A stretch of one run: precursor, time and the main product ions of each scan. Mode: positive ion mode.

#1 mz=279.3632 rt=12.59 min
> (149.140,958)
> (201.107,206)
> (205.102,318)
> (215.206,110)
> (219.109,999)

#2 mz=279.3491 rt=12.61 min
> (149.102,701)
> (187.148,37)
> (201.147,90)
> (205.177,224)
> (208.180,36)
> (215.148,41)
> (219.120,999)

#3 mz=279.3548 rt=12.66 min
> (149.111,999)
> (201.096,173)
> (205.117,318)
> (219.116,982)
> (220.211,81)
> (223.171,115)

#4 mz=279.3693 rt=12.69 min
> (149.126,913)
> (191.205,35)
> (201.099,130)
> (205.086,396)
> (219.118,999)
> (223.117,38)

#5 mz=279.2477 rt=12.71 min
> (149.152,735)
> (167.117,33)
> (201.120,153)
> (204.173,35)
> (204.840,49)
> (205.153,326)
> (219.121,999)
> (223.115,64)
> (261.228,59)

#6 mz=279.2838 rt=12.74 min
> (149.148,614)
> (201.074,116)
> (205.177,437)
> (219.083,999)
> (260.242,33)

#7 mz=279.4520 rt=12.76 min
> (149.131,680)
> (201.125,297)
> (205.147,427)
> (219.082,999)

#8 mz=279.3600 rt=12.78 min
> (149.113,798)
> (181.180,34)
> (201.124,151)
> (205.077,674)
> (219.107,999)
> (260.245,40)

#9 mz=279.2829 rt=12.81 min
> (149.119,729)
> (201.161,88)
> (205.100,594)
> (219.102,999)
> (243.151,32)
> (261.197,100)

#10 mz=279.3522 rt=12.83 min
> (149.123,999)
> (201.130,76)
> (205.089,483)
> (219.141,883)
> (222.273,34)

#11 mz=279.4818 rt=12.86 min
> (149.078,559)
> (167.072,44)
> (201.077,219)
> (205.113,339)
> (215.117,47)
> (219.151,999)
> (261.279,51)

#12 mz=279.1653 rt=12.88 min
> (149.075,811)
> (167.023,32)
> (201.129,106)
> (205.146,360)
> (219.130,999)
> (243.242,52)

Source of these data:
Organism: Chlosyne lacinia
Study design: Plant-insect interaction between Tithonia diversifolia and the butterfly Chlosyne lacinia was profiled by untargeted LC-MS/MS. Extracts of plant leaves and of insect feces, larvae, pupae, butterflies and eggs were compared to follow how plant metabolites are processed.
Preparation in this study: Freeze-dried samples extracted with MeOH:H2O 7:3 with hydrocortisone internal standard; C18 column, water/acetonitrile with 0.1% formic acid gradient; Bruker amaZon SL ion trap, positive mode.
Run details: extract: methanol:water 7:3; method: positive mode, ion trap
Dataset: C.lacinia e T. diversifolia
Tags: LC-MS, Chlosyne lacinia, Tithonia diversifolia
